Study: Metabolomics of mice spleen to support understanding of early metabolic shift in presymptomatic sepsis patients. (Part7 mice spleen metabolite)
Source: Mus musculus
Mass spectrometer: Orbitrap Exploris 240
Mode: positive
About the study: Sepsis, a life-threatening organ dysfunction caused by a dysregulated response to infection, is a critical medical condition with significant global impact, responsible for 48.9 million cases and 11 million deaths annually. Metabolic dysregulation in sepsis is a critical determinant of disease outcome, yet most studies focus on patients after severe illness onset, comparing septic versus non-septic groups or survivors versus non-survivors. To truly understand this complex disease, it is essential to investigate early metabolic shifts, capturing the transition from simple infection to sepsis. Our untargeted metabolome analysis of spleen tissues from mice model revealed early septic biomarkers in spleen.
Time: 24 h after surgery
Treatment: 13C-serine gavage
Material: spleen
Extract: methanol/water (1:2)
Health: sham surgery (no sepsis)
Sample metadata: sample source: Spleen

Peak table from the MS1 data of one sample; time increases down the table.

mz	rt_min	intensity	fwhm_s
269.126	6.31	7.0e5	3
538.324	6.31	5.0e5	3
548.269	6.31	4.5e5	3
289.116	6.31	4.4e5	3
467.562	6.31	3.6e5	2
601.392	6.31	3.4e5	3
617.361	6.31	3.0e5	2
70.065	6.31	2.8e5	5
295.165	6.32	2.7e6	3
659.614	6.32	2.1e6	3
492.298	6.32	1.7e6	3
659.864	6.32	1.6e6	3
743.910	6.32	1.4e6	3
380.218	6.32	9.8e5	3
187.108	6.32	7.7e5	5
878.815	6.32	7.0e5	3
496.275	6.32	5.7e5	3
660.365	6.32	4.5e5	3
303.661	6.32	4.0e5	3
599.376	6.32	3.7e5	4
596.023	6.32	3.4e5	3
211.144	6.32	3.1e5	5
467.286	6.34	1.6e6	3
475.277	6.34	1.5e6	3
432.282	6.34	1.4e6	3
269.095	6.34	1.3e6	3
316.223	6.34	8.2e5	3
338.148	6.34	6.0e5	5
452.730	6.34	4.6e5	3
183.102	6.34	3.8e5	5
729.349	6.34	2.9e5	3
130.159	6.35	2.5e6	3
292.129	6.35	2.1e6	3
259.105	6.35	1.3e6	3
353.722	6.35	9.6e5	3
681.372	6.35	6.8e5	3
417.217	6.35	6.6e5	5
481.751	6.35	6.4e5	2
681.622	6.35	4.8e5	3
332.218	6.35	4.7e5	2
574.641	6.35	4.4e5	3
681.121	6.35	3.5e5	2
330.202	6.35	3.5e5	4
354.201	6.35	3.3e5	2
385.245	6.35	3.3e5	4
557.946	6.35	3.1e5	3
355.138	6.35	3.1e5	4
439.199	6.35	3.0e5	3
327.201	6.36	2.2e6	3
517.269	6.36	1.0e6	3
199.144	6.36	7.1e5	3
421.281	6.36	6.3e5	3
693.831	6.36	5.1e5	3
663.118	6.36	4.8e5	2
503.325	6.36	4.7e5	3
462.890	6.36	4.5e5	3
663.369	6.36	2.9e5	2
319.140	6.37	2.7e6	3
287.137	6.37	1.0e6	3
261.144	6.37	5.2e5	3
414.872	6.37	4.9e5	3
333.156	6.38	2.2e6	3
188.152	6.38	2.2e6	3
650.315	6.38	1.9e6	3
576.320	6.38	1.7e6	3
272.186	6.38	1.3e6	3
261.127	6.38	1.3e6	5
433.879	6.38	1.0e6	3
582.774	6.38	9.7e5	4
262.119	6.38	9.6e5	3
505.256	6.38	8.4e5	3
495.769	6.38	6.6e5	3
235.111	6.38	6.4e5	3
723.732	6.38	5.2e5	3
253.164	6.38	5.0e5	3
416.228	6.38	4.9e5	3
402.214	6.38	3.3e5	4
483.296	6.38	3.0e5	3
416.212	6.38	2.9e5	3
811.449	6.39	7.9e5	3
601.569	6.39	6.7e5	3
366.202	6.39	5.5e5	5
801.422	6.39	5.1e5	3
484.350	6.39	4.9e5	3
530.316	6.39	4.4e5	2
601.820	6.39	4.0e5	3
472.349	6.39	2.8e5	3
202.084	6.40	2.4e6	3
547.257	6.40	2.2e6	3
524.263	6.40	2.1e6	3
295.129	6.40	1.9e6	3
711.872	6.40	1.6e6	3
121.065	6.40	1.4e6	3
785.891	6.40	1.4e6	3
439.266	6.40	1.1e6	3
131.049	6.40	9.6e5	3
581.790	6.40	9.3e5	3
720.639	6.40	4.2e5	2
512.751	6.40	4.2e5	3
458.309	6.40	4.2e5	3
720.888	6.40	4.1e5	3
428.250	6.40	3.2e5	4
502.335	6.40	2.9e5	3
149.074	6.41	1.7e6	3
692.361	6.41	1.5e6	3
301.119	6.41	1.5e6	3
413.761	6.41	1.2e6	3
279.137	6.41	1.2e6	3
584.362	6.41	4.3e5	3
590.811	6.41	2.7e5	3
617.885	6.42	2.5e6	3
306.145	6.42	2.2e6	4
326.207	6.42	1.3e6	4
393.211	6.42	1.2e6	3
402.233	6.42	1.2e6	3
412.259	6.42	7.6e5	3
599.856	6.42	6.0e5	3
635.834	6.42	5.7e5	3
499.306	6.42	5.0e5	3
529.371	6.42	4.7e5	3
661.358	6.42	4.4e5	3
726.756	6.42	3.5e5	3
636.085	6.42	3.1e5	3
594.022	6.44	1.0e6	3
347.171	6.44	8.5e5	3
393.250	6.44	7.1e5	3
318.203	6.44	4.6e5	2
529.336	6.44	3.5e5	3
369.153	6.44	3.4e5	2
303.131	6.45	1.6e6	2
317.147	6.45	1.3e6	3
519.627	6.45	1.1e6	3
530.273	6.45	1.0e6	3
85.328	6.45	9.5e5	2
778.937	6.45	8.7e5	3
794.906	6.45	7.8e5	3
514.731	6.45	6.4e5	3
876.954	6.45	6.0e5	3
456.282	6.45	6.0e5	3
876.703	6.45	5.9e5	3
763.398	6.45	4.9e5	3
202.180	6.45	3.8e5	3
104.071	6.45	3.7e5	3
705.390	6.45	3.6e5	3
81.070	6.45	3.3e5	2
472.276	6.46	1.8e6	3
795.109	6.46	1.6e6	3
421.256	6.46	1.2e6	3
644.340	6.46	1.1e6	3
652.854	6.46	1.1e6	3
334.140	6.46	9.9e5	2
256.115	6.46	9.0e5	3
650.309	6.46	5.0e5	3
491.241	6.46	5.0e5	3
156.102	6.46	3.9e5	3
770.104	6.46	3.5e5	3
596.835	6.46	3.2e5	3
336.192	6.46	3.1e5	4
596.584	6.46	2.9e5	3
316.223	6.47	1.3e6	3
600.824	6.47	7.1e5	3
467.562	6.47	6.2e5	3
583.377	6.47	6.1e5	6
267.168	6.47	5.3e5	3
600.023	6.47	4.3e5	3
205.083	6.47	4.1e5	4
429.234	6.47	3.5e5	3
609.338	6.47	3.2e5	3
314.090	6.48	1.8e6	3
520.314	6.48	1.4e6	3
573.817	6.48	1.0e6	3
159.092	6.48	8.1e5	3
117.070	6.48	6.8e5	4
612.320	6.48	4.6e5	3
504.795	6.48	3.9e5	3
440.250	6.48	3.1e5	4
249.127	6.48	3.0e5	3
476.958	6.48	2.8e5	3
356.161	6.49	9.8e5	3
185.128	6.49	7.4e5	3
538.269	6.49	6.5e5	3
316.127	6.49	6.5e5	3
597.882	6.49	4.5e5	2
350.171	6.49	3.1e5	5
294.145	6.49	3.1e5	3
227.175	6.50	2.6e6	3
569.377	6.50	1.9e6	3
528.936	6.50	1.9e6	3
373.281	6.50	1.8e6	3
657.323	6.50	1.1e6	3
748.134	6.50	5.2e5	3
104.053	6.50	5.0e5	3
748.385	6.50	4.9e5	3
430.243	6.50	3.6e5	3
421.212	6.50	3.5e5	3
429.271	6.50	3.5e5	3
747.884	6.50	2.9e5	3
387.260	6.51	1.7e6	3
646.034	6.51	1.4e6	3
309.145	6.51	1.2e6	3
